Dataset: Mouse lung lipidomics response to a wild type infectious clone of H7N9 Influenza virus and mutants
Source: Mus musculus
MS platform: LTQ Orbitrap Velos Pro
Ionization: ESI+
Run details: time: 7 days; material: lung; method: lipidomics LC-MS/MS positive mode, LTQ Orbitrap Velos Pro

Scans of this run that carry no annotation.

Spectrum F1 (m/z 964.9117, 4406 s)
- 109.101;69
- 116.934;47
- 182.956;48
- 192.909;44
- 311.289;67
- 383.176;46
- 430.335;45
- 579.522;71
- 664.622;71
- 665.634;98
- 690.641;64
- 691.649;100
- 697.883;44
- 739.406;45

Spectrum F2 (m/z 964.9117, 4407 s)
- 577.605;36
- 578.616;92
- 579.607;85
- 606.647;22
- 607.763;23
- 662.769;26
- 663.751;64
- 664.736;82
- 665.750;100
- 689.815;15
- 690.786;62
- 691.767;97
- 947.049;12
- 948.130;31

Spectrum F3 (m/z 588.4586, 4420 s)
- 142.077;50
- 447.396;11
- 514.429;7
- 525.371;15
- 528.451;17
- 530.286;19
- 543.384;7
- 546.408;8
- 552.603;17
- 553.522;17
- 569.916;22
- 570.574;100
- 571.533;43
- 580.050;9

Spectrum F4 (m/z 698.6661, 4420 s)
- 100.112;100
- 138.853;16
- 150.122;15
- 219.933;16
- 250.868;15
- 311.291;26
- 332.919;16
- 406.295;15
- 478.252;20
- 568.840;16
- 650.387;17
- 653.513;17
- 655.426;17
- 680.622;20

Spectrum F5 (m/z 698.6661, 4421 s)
- 369.136;6
- 525.561;7
- 551.580;7
- 600.646;7
- 610.324;5
- 635.524;7
- 638.446;9
- 640.475;12
- 653.567;6
- 662.620;8
- 680.684;100
- 681.648;18
- 689.559;5
- 690.277;6

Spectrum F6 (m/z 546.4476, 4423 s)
- 156.148;2
- 446.487;5
- 447.404;100
- 483.398;2
- 486.327;5
- 488.367;5
- 490.569;2
- 500.573;3
- 501.366;5
- 504.675;3
- 527.616;7
- 528.525;23
- 529.431;33
- 530.355;3

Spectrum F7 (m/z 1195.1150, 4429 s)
- 257.268;4
- 341.384;4
- 463.502;4
- 483.653;4
- 601.688;3
- 781.792;4
- 892.089;4
- 917.999;4
- 1022.065;7
- 1028.242;4
- 1096.172;4
- 1176.399;6
- 1177.604;14
- 1178.255;100

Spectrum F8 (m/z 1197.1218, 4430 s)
- 395.416;4
- 415.409;4
- 614.655;5
- 656.275;4
- 750.862;4
- 887.001;4
- 954.943;4
- 1002.088;4
- 1030.265;4
- 1137.030;6
- 1138.287;5
- 1178.572;10
- 1179.289;74
- 1180.327;100

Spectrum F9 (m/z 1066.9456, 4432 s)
- 653.723;12
- 717.703;10
- 719.977;8
- 745.870;17
- 769.904;5
- 772.005;5
- 810.763;7
- 953.280;4
- 1006.930;8
- 1031.291;6
- 1032.157;9
- 1039.603;4
- 1048.961;100
- 1050.052;75

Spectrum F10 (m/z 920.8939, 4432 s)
- 99.914;5
- 150.005;5
- 184.072;100
- 241.239;6
- 250.198;7
- 292.253;6
- 345.327;7
- 345.364;5
- 594.924;6
- 627.870;6
- 774.356;6
- 868.280;7

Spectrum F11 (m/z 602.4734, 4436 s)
- 142.108;11
- 156.118;32
- 263.174;12
- 265.265;16
- 319.208;19
- 320.328;13
- 539.453;14
- 542.496;12
- 544.371;14
- 545.547;11
- 546.662;12
- 566.470;11
- 584.448;100
- 585.519;33

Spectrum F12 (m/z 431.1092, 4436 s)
- 98.984;100
- 208.952;31
- 210.949;16
- 318.921;3
- 320.918;6
- 343.014;3
- 361.024;5

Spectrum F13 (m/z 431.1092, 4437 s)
- 208.883;15
- 210.974;5
- 237.008;98
- 318.865;53
- 320.888;100
- 321.866;6
- 343.009;18
- 371.122;9
- 373.257;4
- 385.266;4
- 395.069;5
- 412.400;8
- 413.240;26
- 414.308;6

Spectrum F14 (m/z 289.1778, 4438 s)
- 106.059;42
- 107.145;19
- 163.116;7
- 191.219;7
- 227.218;12
- 228.271;19
- 229.112;42
- 231.206;11
- 243.203;11
- 247.199;14
- 253.143;14
- 261.242;11
- 271.159;100
- 272.288;27

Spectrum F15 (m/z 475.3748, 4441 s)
- 141.121;15
- 155.075;16
- 169.074;18
- 237.097;15
- 238.068;19
- 239.056;15
- 289.123;31
- 303.124;16
- 317.280;18
- 321.278;16
- 418.515;14
- 419.230;100
- 457.336;79
- 458.265;21

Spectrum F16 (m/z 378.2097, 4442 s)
- 97.035;13
- 99.039;9
- 100.127;8
- 115.034;11
- 123.011;10
- 157.016;9
- 248.155;12
- 315.253;11
- 318.256;19
- 333.215;11
- 343.178;15
- 359.376;20
- 360.250;100
- 361.204;42

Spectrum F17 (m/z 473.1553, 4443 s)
- 100.112;3
- 103.075;6
- 116.967;18
- 134.978;2
- 195.035;100
- 237.081;35
- 361.154;5
- 417.217;5

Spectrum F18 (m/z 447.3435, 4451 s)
- 85.115;17
- 99.106;17
- 141.043;68
- 148.977;6
- 289.064;100
- 307.139;34

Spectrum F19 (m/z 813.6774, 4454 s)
- 183.958;100
- 628.538;19
- 673.667;2
- 753.396;3
- 755.732;2
- 777.957;3
- 794.974;7
- 795.796;39
- 796.844;5

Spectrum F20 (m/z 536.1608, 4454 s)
- 100.112;11
- 149.044;67
- 167.054;13
- 221.083;12
- 223.062;8
- 225.042;9
- 239.093;6
- 281.050;74
- 299.060;100
- 326.964;9
- 341.016;6
- 344.974;33
- 359.027;13
- 415.035;14

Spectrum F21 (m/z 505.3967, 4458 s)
- 194.993;5
- 281.100;7
- 283.073;7
- 406.232;6
- 417.208;6
- 445.387;11
- 447.396;11
- 460.361;14
- 461.450;6
- 477.400;5
- 486.474;9
- 487.417;100
- 488.373;17
- 497.101;5

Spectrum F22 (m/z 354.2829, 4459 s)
- 103.071;100
- 175.063;71
- 337.263;30

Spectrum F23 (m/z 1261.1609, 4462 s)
- 942.115;7
- 1003.153;7
- 1011.020;7
- 1065.088;8
- 1173.533;7
- 1201.375;17
- 1215.401;11
- 1218.204;9
- 1219.629;7
- 1225.418;14
- 1226.325;14
- 1242.641;14
- 1243.392;100
- 1244.277;21

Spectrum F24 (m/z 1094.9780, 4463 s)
- 773.953;18
- 1021.081;9
- 1035.007;11
- 1036.140;9
- 1037.240;14
- 1039.271;8
- 1052.399;9
- 1058.548;15
- 1059.424;8
- 1063.689;9
- 1074.947;15
- 1076.268;31
- 1077.231;100
- 1078.205;78

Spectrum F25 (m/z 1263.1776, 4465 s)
- 409.371;5
- 419.409;3
- 483.528;7
- 803.870;4
- 817.899;5
- 821.884;4
- 886.086;5
- 953.950;4
- 986.051;5
- 1022.296;4
- 1090.264;14
- 1202.305;4
- 1244.692;8
- 1246.193;100

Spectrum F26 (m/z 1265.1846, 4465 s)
- 341.349;4
- 363.319;4
- 382.436;7
- 476.479;5
- 478.292;4
- 489.543;5
- 737.944;6
- 901.929;4
- 984.218;4
- 998.217;4
- 1092.086;6
- 1246.619;4
- 1248.176;100
- 1249.104;5

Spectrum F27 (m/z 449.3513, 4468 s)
- 85.118;29
- 99.123;23
- 100.103;15
- 141.106;83
- 142.120;64
- 143.116;19
- 289.214;36
- 290.235;94
- 291.182;100
- 307.140;13
- 308.222;30
- 309.193;33
- 413.378;12
- 431.409;76

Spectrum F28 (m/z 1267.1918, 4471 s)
- 383.397;5
- 464.538;6
- 689.772;7
- 776.079;6
- 811.979;5
- 888.233;5
- 1024.099;4
- 1124.994;5
- 1168.324;9
- 1193.324;7
- 1231.486;5
- 1249.408;35
- 1250.277;100
- 1251.427;9

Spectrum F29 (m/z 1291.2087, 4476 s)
- 660.815;7
- 967.869;6
- 1147.693;6
- 1190.626;6
- 1218.471;7
- 1230.309;5
- 1231.590;8
- 1232.416;14
- 1234.100;6
- 1246.511;5
- 1248.507;7
- 1273.464;10
- 1274.426;100
- 1275.277;13

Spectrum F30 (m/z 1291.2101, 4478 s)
- 784.792;13
- 904.251;9
- 1039.848;9
- 1077.519;8
- 1177.212;7
- 1202.633;8
- 1215.216;15
- 1219.586;10
- 1229.684;8
- 1231.342;37
- 1247.414;16
- 1272.598;39
- 1273.441;100
- 1276.732;8

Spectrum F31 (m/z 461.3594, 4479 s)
- 83.097;7
- 85.096;25
- 99.085;29
- 113.071;6
- 141.046;71
- 148.920;10
- 155.057;51
- 289.115;100
- 303.083;80
- 307.156;36
- 321.196;28
- 405.245;7
- 443.334;25
- 444.400;4

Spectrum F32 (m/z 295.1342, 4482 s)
- 137.098;6
- 149.125;6
- 157.124;5
- 159.120;5
- 177.098;5
- 179.174;5
- 207.114;7
- 235.165;15
- 237.122;35
- 249.198;8
- 253.192;8
- 259.207;16
- 277.243;100
- 278.253;7

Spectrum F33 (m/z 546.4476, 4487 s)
- 447.376;100
- 448.189;2
- 483.348;2
- 486.552;3
- 488.421;3
- 490.530;2
- 511.485;3
- 528.486;13
- 529.430;25

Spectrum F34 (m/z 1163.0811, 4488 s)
- 861.890;100
- 889.896;85
- 890.877;3
- 917.946;6
- 1145.297;5

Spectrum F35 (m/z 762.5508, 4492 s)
- 184.015;45
- 577.559;7
- 607.453;7
- 663.515;100
- 743.893;3
- 744.786;10
- 745.793;6

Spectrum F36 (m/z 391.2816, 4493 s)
- 113.094;31
- 148.995;96
- 167.012;20
- 261.110;19
- 279.123;100
- 373.345;12

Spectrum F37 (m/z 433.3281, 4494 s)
- 85.121;32
- 99.061;17
- 127.065;53
- 141.052;68
- 148.957;21
- 275.056;100
- 289.099;97
- 293.112;29
- 307.205;27
- 318.918;7
- 320.903;45
- 322.908;32
- 415.369;18
- 416.316;7

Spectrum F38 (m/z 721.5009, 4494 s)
- 100.112;12
- 184.072;100
- 185.076;15
- 297.212;2
- 301.882;2
- 327.032;2
- 448.218;2
- 472.650;2
- 669.718;2

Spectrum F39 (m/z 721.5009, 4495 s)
- 184.056;30
- 515.396;6
- 573.569;7
- 589.388;7
- 623.826;9
- 647.625;8
- 661.591;52
- 663.228;6
- 664.016;7
- 665.458;8
- 685.706;9
- 686.654;12
- 703.509;100
- 704.618;27

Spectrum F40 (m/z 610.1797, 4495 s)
- 100.112;6
- 149.044;15
- 221.083;27
- 239.093;14
- 266.997;5
- 281.050;13
- 283.262;5
- 285.008;30
- 299.060;18
- 344.973;4
- 355.068;100
- 400.982;10
- 415.034;8
- 418.993;6

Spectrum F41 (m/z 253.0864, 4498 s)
- 100.112;8
- 108.926;76
- 109.100;4
- 116.967;8
- 121.101;4
- 126.936;17
- 132.962;22
- 149.132;4
- 150.973;5
- 168.983;100
- 195.034;5
- 195.100;3
- 211.030;15
- 235.165;4

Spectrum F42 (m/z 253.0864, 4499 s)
- 109.045;2
- 151.095;2
- 169.012;9
- 177.177;3
- 179.216;2
- 193.034;16
- 194.977;20
- 197.166;4
- 207.159;6
- 210.962;100
- 217.120;10
- 225.165;3
- 235.131;62
- 236.181;6

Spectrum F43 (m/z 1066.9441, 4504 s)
- 537.594;9
- 603.649;10
- 726.688;6
- 793.903;41
- 899.942;10
- 1007.131;8
- 1011.441;6
- 1022.698;8
- 1024.180;7
- 1025.249;6
- 1031.265;15
- 1048.240;25
- 1049.177;73
- 1050.084;100

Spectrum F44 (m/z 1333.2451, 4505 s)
- 327.242;3
- 560.590;3
- 735.969;3
- 749.641;4
- 764.810;5
- 818.954;4
- 823.935;3
- 858.782;3
- 1029.100;4
- 1160.356;3
- 1234.339;5
- 1314.713;13
- 1315.440;29
- 1316.334;100

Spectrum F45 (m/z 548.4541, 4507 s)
- 305.235;12
- 306.224;11
- 448.399;23
- 449.370;54
- 475.406;10
- 488.491;14
- 490.409;14
- 491.481;8
- 503.448;10
- 512.465;16
- 513.331;12
- 529.690;12
- 530.509;100
- 531.515;46

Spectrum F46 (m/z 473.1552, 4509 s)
- 100.112;2
- 103.075;6
- 116.968;18
- 195.035;100
- 237.082;38
- 361.154;4
- 417.217;6

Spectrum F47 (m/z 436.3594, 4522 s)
- 100.116;65
- 123.021;2
- 323.093;7
- 324.965;3
- 337.311;4
- 376.233;4
- 378.385;2
- 380.226;2
- 391.336;100
- 394.310;2
- 401.370;3
- 417.481;5
- 418.404;24
- 419.385;9

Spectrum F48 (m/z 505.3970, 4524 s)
- 283.226;10
- 405.368;11
- 417.368;13
- 429.405;9
- 445.277;16
- 447.442;20
- 459.668;7
- 460.419;17
- 463.527;7
- 469.354;8
- 470.333;13
- 487.478;100
- 488.517;31
- 497.086;11

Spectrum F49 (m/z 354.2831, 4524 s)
- 103.080;100
- 175.076;73
- 336.394;9
- 337.245;30

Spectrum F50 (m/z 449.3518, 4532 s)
- 85.097;28
- 99.043;23
- 100.103;17
- 141.059;85
- 142.101;63
- 143.076;16
- 289.102;50
- 290.155;100
- 291.143;91
- 308.163;31
- 309.185;37
- 389.286;12
- 431.332;79
- 433.162;12

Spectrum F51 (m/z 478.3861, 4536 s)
- 379.389;2
- 418.455;2
- 420.380;3
- 432.206;3
- 433.332;100
- 442.436;2
- 443.427;2
- 460.395;26
- 461.314;7

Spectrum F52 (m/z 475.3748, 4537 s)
- 141.075;20
- 237.182;13
- 238.036;11
- 239.134;13
- 289.046;26
- 303.327;17
- 307.237;19
- 317.281;17
- 321.297;18
- 363.273;13
- 417.266;11
- 419.252;100
- 457.445;75
- 458.415;17

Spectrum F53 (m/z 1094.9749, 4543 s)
- 347.163;5
- 537.400;7
- 603.798;10
- 631.441;8
- 793.901;20
- 821.873;24
- 860.981;4
- 1035.107;4
- 1049.716;4
- 1051.392;6
- 1059.232;6
- 1076.470;15
- 1077.256;54
- 1078.103;100

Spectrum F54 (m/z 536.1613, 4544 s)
- 100.112;12
- 149.044;77
- 167.054;17
- 221.083;13
- 223.062;7
- 225.042;11
- 239.093;6
- 281.050;75
- 299.060;100
- 326.964;9
- 341.016;9
- 344.974;36
- 359.026;13
- 415.034;12

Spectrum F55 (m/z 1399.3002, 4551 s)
- 353.262;17
- 407.310;15
- 665.887;18
- 1022.203;15
- 1030.225;15
- 1092.215;19
- 1096.031;23
- 1145.984;34
- 1147.145;24
- 1253.207;15
- 1339.351;15
- 1363.548;17
- 1381.478;89
- 1382.465;100

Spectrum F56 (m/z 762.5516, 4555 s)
- 184.061;36
- 185.116;2
- 577.593;2
- 607.475;8
- 663.550;100
- 664.381;3
- 744.047;3
- 744.767;10
- 745.843;5

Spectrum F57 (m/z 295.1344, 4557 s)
- 123.110;9
- 137.055;7
- 149.174;9
- 179.063;7
- 207.087;8
- 235.149;10
- 237.082;48
- 238.023;5
- 249.175;8
- 253.187;6
- 259.188;10
- 267.316;5
- 277.154;100
- 278.207;7

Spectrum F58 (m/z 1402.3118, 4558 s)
- 617.888;10
- 1098.227;11
- 1190.333;20
- 1202.328;21
- 1303.402;10
- 1342.464;22
- 1344.864;56
- 1348.588;14
- 1356.495;12
- 1357.373;14
- 1359.664;18
- 1366.432;15
- 1384.742;100
- 1385.580;26

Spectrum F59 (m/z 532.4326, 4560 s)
- 402.482;5
- 432.226;4
- 433.378;36
- 469.271;8
- 471.656;5
- 472.411;16
- 474.377;7
- 475.470;6
- 487.381;10
- 488.510;5
- 497.395;7
- 513.693;9
- 514.475;61
- 515.443;100

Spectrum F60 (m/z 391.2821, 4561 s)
- 113.127;33
- 148.970;92
- 166.992;22
- 233.150;2
- 261.020;19
- 279.177;100
- 279.918;3
- 373.353;11

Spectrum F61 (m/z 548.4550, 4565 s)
- 305.278;13
- 306.324;8
- 418.359;20
- 447.550;9
- 448.434;24
- 449.508;48
- 475.500;15
- 488.307;18
- 490.494;10
- 503.335;8
- 513.414;10
- 529.660;13
- 530.502;100
- 531.423;40

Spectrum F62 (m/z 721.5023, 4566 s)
- 184.019;36
- 351.313;6
- 559.503;6
- 591.412;7
- 598.760;6
- 647.484;10
- 658.845;8
- 661.508;50
- 663.599;12
- 665.622;7
- 685.542;9
- 686.955;7
- 703.702;100
- 704.677;20

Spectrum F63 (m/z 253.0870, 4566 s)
- 100.112;5
- 108.926;42
- 109.101;3
- 116.967;4
- 126.936;11
- 132.962;15
- 150.973;5
- 168.983;100
- 195.035;5
- 195.100;2
- 211.030;20
- 211.152;3
- 217.157;4
- 235.166;4

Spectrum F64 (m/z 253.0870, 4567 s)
- 59.070;7
- 123.128;3
- 168.993;9
- 177.096;3
- 193.032;15
- 195.116;19
- 197.179;4
- 207.244;8
- 210.982;100
- 211.776;3
- 217.172;13
- 225.210;3
- 235.161;54
- 236.107;7

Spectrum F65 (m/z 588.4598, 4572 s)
- 142.050;44
- 447.419;18
- 453.363;12
- 458.381;8
- 471.277;9
- 489.355;16
- 528.429;22
- 530.444;18
- 543.316;9
- 552.526;17
- 553.495;19
- 554.491;8
- 570.489;100
- 571.504;45

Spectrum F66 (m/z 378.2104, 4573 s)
- 97.065;16
- 101.123;9
- 115.084;11
- 123.075;12
- 157.103;10
- 248.159;11
- 315.287;13
- 318.280;24
- 333.228;11
- 343.227;18
- 350.244;10
- 359.290;24
- 360.250;100
- 361.201;62

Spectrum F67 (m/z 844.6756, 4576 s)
- 184.012;100
- 184.994;6
- 547.563;4
- 605.627;2
- 606.575;3
- 659.704;9
- 770.237;2
- 784.943;4
- 785.791;3
- 786.808;4
- 803.202;4
- 826.767;48
- 827.765;9

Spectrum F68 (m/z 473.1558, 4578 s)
- 100.112;4
- 103.075;9
- 116.967;15
- 195.035;100
- 237.081;37
- 361.156;5
- 417.215;9

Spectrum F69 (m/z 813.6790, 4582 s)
- 184.045;100
- 627.725;2
- 628.608;17
- 794.960;4
- 795.776;30
- 796.601;4

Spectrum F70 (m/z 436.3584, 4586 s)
- 100.103;58
- 322.929;5
- 325.053;4
- 337.395;3
- 376.144;5
- 378.297;2
- 391.282;100
- 392.266;5
- 401.312;3
- 417.481;3
- 418.389;18
- 419.337;6

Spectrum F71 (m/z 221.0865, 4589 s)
- 90.952;2
- 102.952;3
- 104.968;7
- 116.968;4
- 118.983;61
- 132.999;4
- 136.994;2
- 161.030;44
- 179.040;14
- 221.087;100

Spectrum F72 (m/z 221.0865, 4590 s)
- 111.031;5
- 123.098;7
- 137.035;6
- 149.099;4
- 151.066;6
- 161.006;36
- 163.142;14
- 165.111;17
- 175.125;16
- 177.014;5
- 179.140;14
- 193.082;14
- 203.097;100
- 204.063;14

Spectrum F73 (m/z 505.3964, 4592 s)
- 169.175;5
- 283.146;5
- 343.213;5
- 379.360;6
- 411.421;8
- 443.424;5
- 445.453;9
- 447.379;14
- 459.677;5
- 460.450;18
- 469.512;7
- 470.484;6
- 487.456;100
- 488.363;16

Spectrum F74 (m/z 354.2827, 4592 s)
- 103.046;100
- 175.091;71
- 336.389;7
- 337.265;31

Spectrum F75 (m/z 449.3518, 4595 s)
- 85.105;29
- 86.080;10
- 100.113;13
- 141.068;75
- 142.105;60
- 143.074;17
- 289.173;37
- 290.215;82
- 291.173;100
- 308.156;24
- 309.144;41
- 389.314;14
- 391.320;14
- 431.378;70

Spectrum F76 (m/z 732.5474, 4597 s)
- 184.021;100
- 591.738;3
- 672.726;4
- 674.602;3
- 696.780;2
- 714.635;27
- 715.671;15

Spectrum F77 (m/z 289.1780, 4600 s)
- 106.115;41
- 107.136;29
- 205.151;13
- 227.178;10
- 228.214;19
- 229.056;59
- 230.117;13
- 231.158;18
- 243.276;16
- 247.128;17
- 253.207;10
- 254.243;9
- 271.155;100
- 272.165;29

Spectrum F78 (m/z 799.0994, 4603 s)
- 184.011;30
- 429.156;17
- 524.698;16
- 615.692;13
- 657.752;17
- 711.818;13
- 725.319;17
- 738.146;11
- 739.669;85
- 740.746;36
- 741.774;26
- 756.908;12
- 780.799;66
- 781.783;100

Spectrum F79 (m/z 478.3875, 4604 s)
- 379.359;2
- 418.422;6
- 420.289;2
- 433.354;100
- 442.424;3
- 460.438;24
- 461.345;12

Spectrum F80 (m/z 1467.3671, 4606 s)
- 411.388;25
- 733.659;29
- 818.825;35
- 1039.364;24
- 1084.190;17
- 1225.262;27
- 1257.820;23
- 1404.694;18
- 1407.630;28
- 1409.085;19
- 1410.660;49
- 1431.557;46
- 1449.540;100
- 1450.669;25

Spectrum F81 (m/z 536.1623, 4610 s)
- 100.112;14
- 147.065;5
- 149.044;56
- 167.054;11
- 221.083;12
- 223.063;10
- 239.094;6
- 281.050;81
- 299.060;100
- 326.964;6
- 341.016;11
- 344.974;27
- 359.027;18
- 415.034;40

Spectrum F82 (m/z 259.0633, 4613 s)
- 157.049;12
- 175.156;13
- 199.093;44
- 201.128;24
- 203.055;19
- 213.119;53
- 214.175;13
- 217.189;63
- 223.185;12
- 224.140;20
- 227.114;20
- 231.170;18
- 241.089;100
- 242.211;29

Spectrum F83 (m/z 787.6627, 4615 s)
- 184.011;100
- 657.429;4
- 699.634;3
- 710.807;2
- 713.533;3
- 727.689;6
- 728.546;2
- 729.702;3
- 752.807;2
- 769.020;9
- 769.735;51
- 770.752;6

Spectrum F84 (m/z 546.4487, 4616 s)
- 307.302;2
- 447.274;100
- 486.288;3
- 527.792;3
- 528.669;9
- 529.505;14

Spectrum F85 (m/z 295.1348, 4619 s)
- 123.021;8
- 137.023;6
- 149.184;8
- 206.978;8
- 221.142;5
- 235.144;12
- 237.050;91
- 241.121;5
- 249.137;11
- 253.238;8
- 259.155;14
- 267.188;7
- 277.181;100
- 278.170;8

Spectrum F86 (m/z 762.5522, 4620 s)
- 184.032;35
- 577.582;3
- 607.420;10
- 663.508;100
- 744.720;11
- 745.634;2

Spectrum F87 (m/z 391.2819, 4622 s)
- 71.092;13
- 113.066;31
- 148.948;99
- 166.964;24
- 233.016;3
- 261.082;20
- 279.104;100
- 373.296;14
- 374.329;3

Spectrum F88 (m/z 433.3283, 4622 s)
- 85.119;31
- 99.096;14
- 127.079;61
- 141.110;72
- 148.986;22
- 210.952;8
- 275.115;100
- 289.101;98
- 293.195;27
- 307.198;26
- 318.939;9
- 320.950;56
- 322.932;46
- 415.386;24

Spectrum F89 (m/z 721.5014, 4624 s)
- 183.999;60
- 325.183;10
- 485.228;13
- 559.439;11
- 578.573;11
- 591.578;10
- 660.777;10
- 661.452;50
- 663.574;29
- 665.534;12
- 685.534;10
- 702.827;20
- 703.660;100
- 704.604;13

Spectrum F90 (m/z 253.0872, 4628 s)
- 95.085;3
- 100.112;8
- 108.926;69
- 109.101;4
- 116.967;8
- 123.080;3
- 126.936;13
- 132.962;21
- 150.973;6
- 168.983;100
- 195.035;7
- 211.030;19
- 211.152;3
- 235.165;3

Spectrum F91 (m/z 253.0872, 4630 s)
- 137.083;3
- 168.980;9
- 179.139;4
- 193.156;14
- 195.026;26
- 197.144;4
- 207.129;7
- 210.194;4
- 211.027;100
- 211.791;2
- 217.212;9
- 225.173;3
- 235.139;60
- 236.175;3
